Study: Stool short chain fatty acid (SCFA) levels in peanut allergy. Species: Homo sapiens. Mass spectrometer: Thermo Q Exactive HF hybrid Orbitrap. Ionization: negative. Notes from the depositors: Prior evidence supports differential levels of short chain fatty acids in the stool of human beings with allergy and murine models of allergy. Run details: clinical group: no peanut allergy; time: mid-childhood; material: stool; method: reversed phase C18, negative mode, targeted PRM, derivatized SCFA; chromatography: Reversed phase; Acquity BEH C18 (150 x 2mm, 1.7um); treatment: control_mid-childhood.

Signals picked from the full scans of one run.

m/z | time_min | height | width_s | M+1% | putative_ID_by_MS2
360.105 | 5.20 | 3.8e5 | 7 | 14 |
206.057 | 5.22 | 1.1e5 | 12 | - |
214.833 | 5.30 | 6.5e4 | 101 | - |
247.084 | 5.33 | 1.2e5 | 7 | - |
331.066 | 5.34 | 1.3e5 | 5 | 15 |
263.079 | 5.35 | 2.4e6 | 5 | 12 |
249.099 | 5.35 | 5.9e4 | 9 | - |
299.055 | 5.35 | 5.5e4 | 5 | - |
360.105 | 5.41 | 2.1e5 | 7 | 16 |
265.094 | 5.55 | 5.0e4 | 10 | - |
294.110 | 5.58 | 7.7e4 | 5 | - |
224.067 | 5.65 | 9.3e4 | 6 | - |
180.041 | 5.70 | 5.3e5 | 10 | - |
360.105 | 5.74 | 4.9e4 | 10 | - |
252.063 | 5.74 | 5.7e5 | 6 | - | C10H10N3O5-
314.100 | 5.74 | 1.0e5 | 6 | - |
320.050 | 5.75 | 4.9e4 | 5 | - |
253.066 | 5.75 | 5.8e4 | 6 | - |
205.936 | 5.87 | 6.3e4 | 73 | - |
207.836 | 5.87 | 1.7e5 | 3 | - |
180.923 | 5.87 | 8.5e4 | 6 | - |
221.800 | 5.88 | 1.7e5 | 14 | - |
196.067 | 5.89 | 1.2e5 | 8 | - |
265.064 | 5.89 | 8.3e4 | 7 | - |
341.998 | 5.89 | 6.5e4 | 6 | - |
197.075 | 5.89 | 2.2e7 | 7 | 9 |
233.052 | 5.89 | 8.2e5 | 5 | 10 |
181.080 | 5.89 | 3.6e5 | 7 | 10 |
198.073 | 5.89 | 2.5e5 | 6 | 8 |
260.072 | 5.89 | 5.8e4 | 5 | - |
297.001 | 5.89 | 5.5e4 | 5 | - |
183.096 | 5.89 | 5.3e4 | 6 | - |
196.069 | 5.90 | 1.8e5 | 6 | - |
195.054 | 5.90 | 1.4e5 | 6 | - |
193.049 | 5.90 | 9.7e4 | 7 | - |
212.834 | 5.90 | 8.7e4 | 109 | - |
401.132 | 5.90 | 6.4e4 | 9 | - |
409.986 | 5.91 | 5.0e4 | 7 | - |
187.006 | 5.91 | 9.6e4 | 53 | - |
262.045 | 5.91 | 5.3e4 | 7 | - |
178.061 | 5.92 | 3.9e5 | 11 | - |
194.057 | 5.92 | 1.4e7 | 7 | 8 |
330.094 | 5.92 | 6.5e5 | 5 | 14 |
230.034 | 5.92 | 4.4e5 | 6 | 12 | C8H9ClN3O3-
206.057 | 5.92 | 3.5e5 | 5 | 10 |
320.066 | 5.92 | 1.2e5 | 5 | - |
284.089 | 5.93 | 2.8e5 | 6 | 11 |
398.082 | 5.93 | 6.4e4 | 5 | - |
197.027 | 5.93 | 1.2e5 | 3 | - |
180.077 | 5.96 | 1.4e5 | 12 | - |
284.089 | 6.19 | 2.9e5 | 6 | 14 |
233.953 | 6.25 | 5.5e4 | 5 | - |
344.110 | 6.34 | 1.3e5 | 5 | - |
257.068 | 6.47 | 8.3e4 | 5 | - |
282.073 | 6.49 | 9.5e4 | 5 | - |
234.052 | 6.86 | 2.5e5 | 5 | 12 |
314.100 | 6.89 | 5.2e4 | 5 | - |
212.094 | 6.89 | 8.0e4 | 31 | - |
217.084 | 6.94 | 7.9e4 | 14 | - |
282.129 | 6.94 | 5.1e4 | 7 | - |
213.089 | 6.99 | 7.8e4 | 53 | - |
187.097 | 7.01 | 1.1e5 | 24 | - |
213.050 | 7.02 | 9.5e4 | 2 | - |
161.046 | 7.03 | 3.8e5 | 34 | - |
159.067 | 7.03 | 3.5e5 | 35 | - |
158.035 | 7.03 | 1.3e5 | 5 | - |
230.068 | 7.03 | 1.2e5 | 4 | - |
155.035 | 7.03 | 1.1e5 | 5 | - |
231.089 | 7.03 | 1.0e5 | 3 | - |
210.078 | 7.03 | 9.4e4 | 17 | - |
289.106 | 7.03 | 8.6e4 | 3 | - |
192.089 | 7.03 | 8.5e4 | 13 | - |
206.057 | 7.03 | 7.5e4 | 9 | - |
176.082 | 7.03 | 7.1e4 | 5 | - |
229.073 | 7.03 | 7.1e4 | 4 | - |
242.068 | 7.03 | 7.0e4 | 3 | - |
257.116 | 7.03 | 6.5e4 | 5 | - |
243.089 | 7.03 | 5.1e4 | 3 | - |
181.051 | 7.03 | 4.9e4 | 4 | - |
192.041 | 7.05 | 6.8e4 | 3 | - |
186.067 | 7.05 | 6.7e4 | 3 | - |
312.122 | 7.05 | 6.2e4 | 4 | - |
281.092 | 7.05 | 1.3e5 | 5 | - |
214.101 | 7.06 | 3.2e5 | 6 | 16 |
250.084 | 7.06 | 1.7e5 | 5 | - |
358.027 | 7.06 | 7.6e4 | 6 | - |
213.104 | 7.06 | 3.2e7 | 6 | 10 |
197.109 | 7.06 | 4.1e5 | 6 | - |
426.015 | 7.06 | 7.0e4 | 5 | - |
161.046 | 7.07 | 3.4e5 | 2 | - |
227.068 | 7.07 | 6.3e4 | 7 | - |
227.079 | 7.07 | 5.4e4 | 4 | - |
224.067 | 7.07 | 5.2e4 | 5 | - |
283.095 | 7.07 | 5.8e4 | 4 | - |
236.929 | 7.07 | 5.5e4 | 159 | - |
269.116 | 7.07 | 5.3e4 | 4 | - |
276.100 | 7.07 | 1.2e5 | 4 | - |
215.110 | 7.07 | 1.1e5 | 6 | - |
313.029 | 7.07 | 5.4e4 | 5 | - |
249.081 | 7.08 | 1.4e6 | 4 | - |
212.098 | 7.08 | 8.1e5 | 5 | - |
251.078 | 7.08 | 4.8e5 | 5 | 11 |
225.796 | 7.08 | 7.8e4 | 5 | - |
199.124 | 7.08 | 7.7e4 | 6 | - |
209.834 | 7.08 | 5.6e4 | 8 | - |
440.114 | 7.08 | 7.0e4 | 6 | - |
203.939 | 7.09 | 2.1e5 | 33 | - |
205.839 | 7.09 | 2.0e5 | 2 | - |
207.836 | 7.09 | 1.9e5 | 2 | - |
244.049 | 7.09 | 1.8e5 | 3 | - |
180.923 | 7.09 | 9.9e4 | 4 | - |
205.937 | 7.09 | 6.5e4 | 11 | - |
208.072 | 7.09 | 4.2e6 | 5 | 10 |
246.047 | 7.11 | 5.9e4 | 5 | - |
192.077 | 7.12 | 1.2e5 | 9 | - |
266.079 | 7.47 | 5.4e5 | 6 | 12 |
234.052 | 7.47 | 2.0e5 | 6 | 11 |
260.044 | 7.49 | 8.9e4 | 4 | - |
296.144 | 7.54 | 1.3e5 | 5 | 19 |
272.035 | 7.57 | 9.5e4 | 5 | - |
210.052 | 7.63 | 5.8e4 | 7 | - |
286.084 | 7.69 | 5.8e4 | 5 | - |
187.073 | 7.79 | 6.0e4 | 6 | - |
187.073 | 7.83 | 5.3e4 | 2 | - |
220.073 | 7.91 | 7.9e4 | 11 | - |
187.073 | 7.91 | 5.0e4 | 10 | - |
187.073 | 8.04 | 5.8e4 | 4 | - |
225.099 | 8.10 | 5.7e4 | 23 | - |
187.073 | 8.14 | 5.4e4 | 4 | - |
300.099 | 8.17 | 5.1e4 | 5 | - |
307.116 | 8.18 | 5.2e4 | 14 | - |
187.062 | 8.18 | 4.9e5 | 28 | 6 | C9H7N4O-
224.094 | 8.18 | 7.9e4 | 3 | - |
184.028 | 8.18 | 7.3e4 | 35 | - |
295.095 | 8.18 | 5.3e4 | 5 | - |
225.048 | 8.19 | 3.8e5 | 5 | - |
254.116 | 8.19 | 5.0e4 | 4 | - |
293.095 | 8.21 | 1.8e5 | 5 | - |
225.107 | 8.22 | 4.9e7 | 6 | 11 |
209.112 | 8.22 | 5.9e5 | 5 | - |
226.104 | 8.22 | 4.8e5 | 6 | 13 |
224.100 | 8.22 | 1.9e5 | 5 | - |
211.128 | 8.22 | 1.4e5 | 5 | - |
287.090 | 8.22 | 6.9e4 | 10 | - |
339.088 | 8.22 | 5.3e4 | 5 | - |
309.140 | 8.22 | 7.4e4 | 6 | - |
187.073 | 8.22 | 6.4e4 | 6 | - |
451.222 | 8.23 | 1.2e5 | 4 | - |
288.103 | 8.24 | 9.7e4 | 5 | - |
180.923 | 8.25 | 6.0e4 | 12 | - |
224.101 | 8.25 | 1.4e5 | 6 | - |
187.073 | 8.27 | 6.6e4 | 1 | - |
225.090 | 8.28 | 1.4e5 | 2 | - |
187.073 | 8.28 | 8.4e4 | 1 | - |
229.132 | 8.30 | 9.8e4 | 5 | - |
323.084 | 8.31 | 7.1e4 | 11 | - |
187.073 | 8.31 | 9.8e4 | 3 | - |
268.105 | 8.31 | 5.9e4 | 12 | - |
293.116 | 8.31 | 5.6e4 | 6 | - |
174.030 | 8.31 | 5.5e4 | 15 | - |
252.074 | 8.31 | 5.3e4 | 23 | - |
317.101 | 8.31 | 5.3e4 | 1 | - |
150.030 | 8.31 | 5.3e4 | 14 | - |
253.121 | 8.31 | 5.3e4 | 6 | - |
254.068 | 8.31 | 5.1e4 | 12 | - |
354.132 | 8.31 | 5.1e4 | 13 | - |
216.078 | 8.31 | 5.0e4 | 3 | - |
210.115 | 8.32 | 5.8e4 | 13 | - |
438.017 | 8.32 | 5.6e4 | 12 | - |
225.047 | 8.33 | 3.4e5 | 6 | 16 |
227.114 | 8.33 | 1.9e5 | 13 | - |
370.030 | 8.33 | 6.7e4 | 5 | - |
323.075 | 8.33 | 6.3e4 | 6 | - |
190.038 | 8.33 | 5.9e4 | 100 | - |
261.084 | 8.33 | 1.8e6 | 6 | 12 |
227.111 | 8.33 | 2.6e5 | 6 | - |
451.222 | 8.33 | 1.5e5 | 4 | - |
404.104 | 8.33 | 9.8e4 | 5 | - |
271.113 | 8.33 | 7.5e4 | 5 | - |
277.009 | 8.33 | 5.2e4 | 61 | - |
196.971 | 8.34 | 2.4e5 | 138 | - |
222.088 | 8.35 | 9.6e6 | 5 | 10 |
187.073 | 8.35 | 9.4e4 | 3 | - |
448.203 | 8.35 | 5.0e4 | 3 | - |
403.101 | 8.36 | 5.3e5 | 5 | - |
206.093 | 8.36 | 1.3e5 | 6 | - |
258.065 | 8.37 | 3.2e5 | 4 | 14 |
225.168 | 8.37 | 2.1e5 | 3 | - |
223.798 | 8.37 | 7.2e4 | 12 | - |
221.800 | 8.37 | 6.3e4 | 5 | - |
330.110 | 8.37 | 5.0e4 | 5 | - |
187.073 | 8.38 | 5.5e4 | 3 | - |
303.914 | 8.43 | 5.4e4 | 39 | - |
187.073 | 8.44 | 6.1e4 | 3 | - |
187.073 | 8.48 | 8.0e4 | 3 | - |
463.123 | 8.50 | 5.5e4 | 5 | - |
316.198 | 8.52 | 6.2e4 | 5 | - |
187.073 | 8.53 | 7.6e4 | 3 | - |
174.030 | 8.54 | 5.3e4 | 4 | - |
187.073 | 8.61 | 8.7e4 | 5 | - |
300.099 | 8.63 | 2.0e5 | 5 | - |
346.105 | 8.63 | 1.1e5 | 4 | - |
187.073 | 8.64 | 8.5e4 | 2 | - |
187.073 | 8.68 | 9.8e4 | 1 | - |
161.011 | 8.69 | 6.4e4 | 101 | - |
187.073 | 8.70 | 9.2e4 | 1 | - |
174.030 | 8.70 | 6.3e4 | 11 | - |
187.073 | 8.78 | 8.8e4 | 6 | - |
174.030 | 8.78 | 5.2e4 | 2 | - |
222.052 | 8.78 | 5.1e4 | 6 | - |
387.106 | 8.81 | 7.3e5 | 5 | 17 |
310.160 | 8.81 | 6.7e4 | 5 | - |
187.073 | 8.85 | 8.5e4 | 4 | - |
174.030 | 8.87 | 5.6e4 | 9 | - |
369.143 | 8.87 | 5.3e4 | 6 | - |
187.073 | 8.88 | 8.6e4 | 7 | - |
203.939 | 8.92 | 1.0e5 | 8 | - |
165.978 | 8.98 | 7.6e4 | 5 | - |
187.073 | 8.98 | 8.3e4 | 1 | - |
187.073 | 9.01 | 1.0e5 | 3 | - |
156.031 | 9.01 | 5.4e4 | 30 | - |
302.126 | 9.01 | 4.9e4 | 3 | - |
172.072 | 9.01 | 4.8e4 | 17 | - |
295.131 | 9.02 | 5.6e4 | 4 | - |
304.117 | 9.02 | 4.9e4 | 3 | - |
187.073 | 9.06 | 9.5e4 | 2 | - |
174.030 | 9.06 | 5.8e4 | 9 | - |
215.129 | 9.10 | 1.4e5 | 6 | - |
290.090 | 9.12 | 6.3e4 | 28 | - |
166.025 | 9.12 | 6.2e4 | 23 | - |
318.121 | 9.12 | 5.1e4 | 11 | - |
180.052 | 9.12 | 5.1e4 | 23 | - |
170.056 | 9.13 | 2.5e5 | 40 | - |
187.073 | 9.13 | 1.3e5 | 11 | - |
302.137 | 9.13 | 6.4e4 | 12 | - |
205.109 | 9.13 | 5.9e4 | 15 | - |
277.095 | 9.13 | 5.7e4 | 35 | - |
255.110 | 9.13 | 5.6e4 | 11 | - |
198.067 | 9.13 | 5.2e4 | 10 | - |
156.077 | 9.13 | 5.2e4 | 34 | - |
283.131 | 9.13 | 6.9e4 | 18 | - |
329.137 | 9.13 | 6.3e4 | 16 | - |
266.079 | 9.13 | 6.1e4 | 6 | - |
298.142 | 9.13 | 6.0e4 | 7 | - |
333.132 | 9.13 | 6.0e4 | 26 | - |
281.079 | 9.13 | 5.8e4 | 6 | - |
252.074 | 9.13 | 5.6e4 | 24 | - |
251.069 | 9.13 | 5.2e4 | 12 | - |
263.115 | 9.13 | 5.2e4 | 5 | - |
216.078 | 9.13 | 5.1e4 | 20 | - |
209.058 | 9.13 | 4.9e4 | 9 | - |
290.116 | 9.13 | 4.9e4 | 24 | - |
284.115 | 9.14 | 5.8e4 | 27 | - |
282.100 | 9.14 | 5.0e4 | 21 | - |
227.057 | 9.15 | 4.8e4 | 13 | - |
259.084 | 9.16 | 6.0e4 | 19 | - |
304.117 | 9.16 | 5.8e4 | 6 | - |
273.074 | 9.19 | 5.7e4 | 7 | - |
281.090 | 9.19 | 4.8e4 | 5 | - |
154.025 | 9.19 | 5.8e4 | 25 | - |
163.025 | 9.21 | 5.2e4 | 19 | - |
348.133 | 9.22 | 6.4e4 | 17 | - |
356.148 | 9.22 | 5.3e4 | 10 | - |
199.084 | 9.22 | 5.0e4 | 5 | - |
202.081 | 9.22 | 4.9e4 | 10 | - |
332.112 | 9.22 | 4.9e4 | 13 | - |
256.103 | 9.22 | 4.9e4 | 3 | - |
185.066 | 9.22 | 4.9e4 | 7 | - |
175.051 | 9.22 | 4.8e4 | 5 | - |
215.076 | 9.22 | 6.1e4 | 26 | - |
290.101 | 9.23 | 6.1e4 | 7 | - |
165.030 | 9.23 | 6.1e4 | 18 | - |
269.090 | 9.23 | 5.8e4 | 15 | - |
264.074 | 9.23 | 5.8e4 | 23 | - |
265.121 | 9.23 | 5.6e4 | 24 | - |
229.092 | 9.23 | 5.6e4 | 8 | - |
281.080 | 9.23 | 5.4e4 | 6 | - |
243.063 | 9.23 | 5.2e4 | 4 | - |
362.149 | 9.23 | 5.2e4 | 20 | - |
180.088 | 9.23 | 5.0e4 | 10 | - |
259.131 | 9.24 | 5.2e4 | 19 | - |
319.106 | 9.24 | 5.1e4 | 4 | - |
233.115 | 9.24 | 5.0e4 | 23 | - |
231.063 | 9.25 | 5.7e4 | 7 | - |
221.087 | 9.31 | 5.0e4 | 6 | - |
346.127 | 9.31 | 7.4e4 | 16 | - |
210.052 | 9.31 | 6.6e4 | 34 | - |
159.040 | 9.31 | 6.2e4 | 50 | - |
326.101 | 9.31 | 5.6e4 | 19 | - |
341.112 | 9.31 | 5.2e4 | 4 | - |
281.090 | 9.33 | 4.9e4 | 5 | - |
184.915 | 9.34 | 5.7e4 | 7 | - |
348.133 | 9.34 | 5.6e4 | 7 | - |
363.133 | 9.34 | 5.5e4 | 29 | - |
263.115 | 9.34 | 5.0e4 | 4 | - |
237.063 | 9.34 | 6.6e4 | 25 | - |
298.142 | 9.34 | 6.5e4 | 23 | - |
352.128 | 9.34 | 6.3e4 | 19 | - |
254.069 | 9.34 | 6.2e4 | 23 | - |
246.063 | 9.34 | 6.1e4 | 26 | - |
378.144 | 9.34 | 5.9e4 | 22 | - |
180.060 | 9.34 | 5.7e4 | 26 | - |
302.137 | 9.34 | 5.7e4 | 5 | - |
153.049 | 9.34 | 5.4e4 | 28 | - |
188.023 | 9.34 | 5.2e4 | 78 | - |
337.154 | 9.34 | 4.9e4 | 3 | - |
205.092 | 9.34 | 4.8e4 | 9 | - |
305.137 | 9.34 | 4.8e4 | 9 | - |
187.073 | 9.35 | 1.3e5 | 6 | - |
276.100 | 9.35 | 9.5e4 | 12 | - |
354.132 | 9.35 | 7.4e4 | 28 | - |
279.121 | 9.35 | 5.0e4 | 3 | - |
245.227 | 9.36 | 1.8e5 | 2 | - |
216.078 | 9.37 | 6.0e4 | 14 | - |
177.066 | 9.37 | 5.9e4 | 27 | - |
356.148 | 9.37 | 5.7e4 | 5 | - |
322.106 | 9.37 | 5.4e4 | 36 | - |
332.112 | 9.37 | 5.2e4 | 8 | - |
211.039 | 9.37 | 4.9e4 | 36 | - |
358.127 | 9.38 | 6.7e4 | 25 | - |
350.149 | 9.38 | 5.4e4 | 5 | - |
256.103 | 9.38 | 5.0e4 | 6 | - |
329.193 | 9.39 | 1.1e5 | 5 | - |
202.039 | 9.39 | 7.6e4 | 50 | - |
261.156 | 9.39 | 5.8e4 | 4 | - |
199.082 | 9.39 | 5.2e4 | 14 | - |
301.142 | 9.39 | 4.9e4 | 2 | - |
229.165 | 9.40 | 5.5e5 | 5 | - |
242.176 | 9.40 | 2.4e5 | 6 | - |
187.073 | 9.40 | 1.5e5 | 8 | - |
291.166 | 9.40 | 1.2e5 | 5 | - |
245.160 | 9.41 | 4.8e7 | 5 | 12 |
490.323 | 9.41 | 5.1e4 | 2 | - |
244.154 | 9.41 | 6.2e6 | 5 | - |
281.137 | 9.41 | 1.6e6 | 4 | 12 |
243.148 | 9.41 | 8.1e5 | 4 | - |
246.158 | 9.41 | 5.3e5 | 5 | 9 |
313.148 | 9.41 | 2.6e5 | 5 | - |
280.131 | 9.41 | 2.2e5 | 4 | - |
491.329 | 9.41 | 2.1e5 | 4 | 25 |
231.181 | 9.41 | 1.6e5 | 5 | - |
275.011 | 9.41 | 1.4e5 | 5 | - |
308.156 | 9.41 | 1.2e5 | 5 | - |
242.142 | 9.41 | 9.6e4 | 5 | - |
277.187 | 9.41 | 7.5e4 | 3 | - |
282.128 | 9.41 | 6.7e4 | 2 | - |
225.897 | 9.41 | 6.1e4 | 5 | - |
310.931 | 9.41 | 5.4e4 | 3 | - |
295.131 | 9.42 | 5.4e4 | 22 | - |
198.052 | 9.42 | 8.6e4 | 28 | - |
252.074 | 9.42 | 6.4e4 | 38 | - |
292.132 | 9.42 | 6.3e4 | 5 | - |
205.966 | 9.42 | 6.3e4 | 69 | - |
231.063 | 9.42 | 5.3e4 | 4 | - |
154.025 | 9.42 | 5.2e4 | 5 | - |
198.067 | 9.42 | 4.9e4 | 14 | - |
228.159 | 9.43 | 9.7e4 | 3 | - |
277.009 | 9.43 | 8.5e4 | 3 | - |
251.069 | 9.44 | 6.3e4 | 13 | - |
385.090 | 9.44 | 4.9e4 | 4 | - |
229.120 | 9.44 | 4.8e4 | 3 | - |
228.052 | 9.45 | 6.9e4 | 9 | - |
233.985 | 9.46 | 5.0e4 | 43 | - |
259.131 | 9.47 | 4.9e4 | 4 | - |
236.104 | 9.47 | 1.6e5 | 6 | - |
282.100 | 9.47 | 5.6e4 | 11 | - |
304.117 | 9.49 | 7.7e4 | 9 | - |
200.082 | 9.49 | 6.2e4 | 9 | - |
281.079 | 9.49 | 5.7e4 | 7 | - |
156.077 | 9.49 | 5.5e4 | 15 | - |
227.057 | 9.49 | 5.4e4 | 13 | - |
188.067 | 9.49 | 5.2e4 | 4 | - |
301.142 | 9.49 | 4.8e4 | 7 | - |
229.092 | 9.49 | 5.0e4 | 7 | - |
340.153 | 9.49 | 4.8e4 | 4 | - |
188.023 | 9.52 | 5.0e4 | 2 | - |
259.084 | 9.54 | 6.7e4 | 18 | - |
187.073 | 9.54 | 1.4e5 | 6 | - |
209.058 | 9.54 | 6.2e4 | 9 | - |
347.138 | 9.54 | 5.6e4 | 27 | - |
231.063 | 9.54 | 5.2e4 | 4 | - |
349.117 | 9.54 | 5.0e4 | 4 | - |
205.092 | 9.54 | 4.9e4 | 6 | - |
300.110 | 9.55 | 5.1e4 | 9 | - |
216.078 | 9.55 | 5.0e4 | 9 | - |
331.080 | 9.56 | 1.7e5 | 5 | - |
176.022 | 9.57 | 4.8e4 | 2 | - |
202.081 | 9.57 | 5.2e4 | 15 | - |
300.099 | 9.60 | 5.0e4 | 2 | - |
255.110 | 9.60 | 4.8e4 | 4 | - |
187.073 | 9.62 | 1.5e5 | 3 | - |
293.101 | 9.62 | 8.0e4 | 18 | - |
381.143 | 9.62 | 6.2e4 | 12 | - |
358.127 | 9.62 | 5.8e4 | 13 | - |
345.132 | 9.62 | 5.7e4 | 21 | - |
229.120 | 9.62 | 4.9e4 | 5 | - |
279.121 | 9.63 | 5.9e4 | 20 | - |
172.072 | 9.63 | 5.4e4 | 7 | - |
185.056 | 9.64 | 7.7e4 | 88 | - |
285.128 | 9.65 | 1.0e5 | 6 | - |
